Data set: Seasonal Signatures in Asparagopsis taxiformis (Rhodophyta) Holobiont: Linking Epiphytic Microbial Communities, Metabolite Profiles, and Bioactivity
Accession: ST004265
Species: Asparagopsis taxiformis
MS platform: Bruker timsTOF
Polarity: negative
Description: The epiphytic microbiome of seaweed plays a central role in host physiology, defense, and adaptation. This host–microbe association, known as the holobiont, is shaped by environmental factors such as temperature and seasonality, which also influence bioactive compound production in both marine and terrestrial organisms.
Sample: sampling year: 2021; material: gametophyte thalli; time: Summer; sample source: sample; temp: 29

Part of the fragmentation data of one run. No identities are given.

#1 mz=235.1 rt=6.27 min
strong (>30%): 177.1 218.1 235.1

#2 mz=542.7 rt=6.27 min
strong (>30%): 126.9 172.8
medium (5-30%): 131.8 427.0

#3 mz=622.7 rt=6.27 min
strong (>30%): 126.9

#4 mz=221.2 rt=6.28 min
strong (>30%): 149.1 221.2
medium (5-30%): 220.8

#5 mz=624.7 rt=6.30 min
strong (>30%): 126.9
medium (5-30%): 292.8 544.6

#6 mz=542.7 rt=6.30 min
strong (>30%): 126.9
medium (5-30%): 228.9

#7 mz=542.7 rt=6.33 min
strong (>30%): 126.9
weak (<5%): 459.1

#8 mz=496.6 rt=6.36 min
strong (>30%): 126.9

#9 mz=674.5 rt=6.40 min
strong (>30%): 126.9 336.8

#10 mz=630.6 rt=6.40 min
strong (>30%): 126.9 276.8 444.9 514.8

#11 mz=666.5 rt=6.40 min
strong (>30%): 126.9
medium (5-30%): 116.9

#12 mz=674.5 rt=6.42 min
strong (>30%): 126.9 300.8 496.7 498.7 500.6
medium (5-30%): 159.8 512.7 514.8 516.7 594.7

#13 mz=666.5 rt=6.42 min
strong (>30%): 126.9

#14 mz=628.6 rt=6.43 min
strong (>30%): 126.9 159.8 184.8
medium (5-30%): 290.9 306.9 336.8 452.7

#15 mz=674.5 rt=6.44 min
strong (>30%): 126.9 159.8 338.8 350.8 418.7 497.6 498.7 512.8 514.7 657.5

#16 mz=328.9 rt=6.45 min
strong (>30%): 118.9

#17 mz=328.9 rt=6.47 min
strong (>30%): 174.8

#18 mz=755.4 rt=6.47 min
strong (>30%): 276.8 513.7 515.7 593.6 595.6 596.6 597.6
medium (5-30%): 250.8 298.8 673.5

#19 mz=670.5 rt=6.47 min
strong (>30%): 126.9
medium (5-30%): 182.8 230.8 252.8 296.8 335.8 416.7 512.7 514.7 590.6

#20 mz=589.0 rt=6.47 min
strong (>30%): 126.9

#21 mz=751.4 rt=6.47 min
strong (>30%): 248.8 250.8 496.7 511.7 513.7 591.6 593.6 751.4
medium (5-30%): 509.7 594.6

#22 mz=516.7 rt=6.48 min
strong (>30%): 126.9 160.8

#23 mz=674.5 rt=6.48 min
strong (>30%): 126.9 159.8 161.8 252.8 298.8 416.7 497.6 498.6 512.7 514.7

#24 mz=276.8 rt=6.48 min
strong (>30%): 126.9 233.2 259.2 277.2

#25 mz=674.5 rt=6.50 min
strong (>30%): 161.8 252.8 298.8 416.7 418.7 498.7 512.7 514.7 516.7 594.6

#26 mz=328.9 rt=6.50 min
strong (>30%): 120.9

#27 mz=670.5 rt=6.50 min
strong (>30%): 126.9
medium (5-30%): 250.8 334.8 336.8 414.7 416.7 417.7 496.7 512.7 575.6

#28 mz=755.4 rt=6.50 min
strong (>30%): 250.7 513.7 515.7 593.6 595.6 597.6 674.5 676.5
medium (5-30%): 512.8 673.5

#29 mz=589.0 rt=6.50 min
strong (>30%): 126.9

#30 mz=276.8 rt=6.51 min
strong (>30%): 259.2 277.2
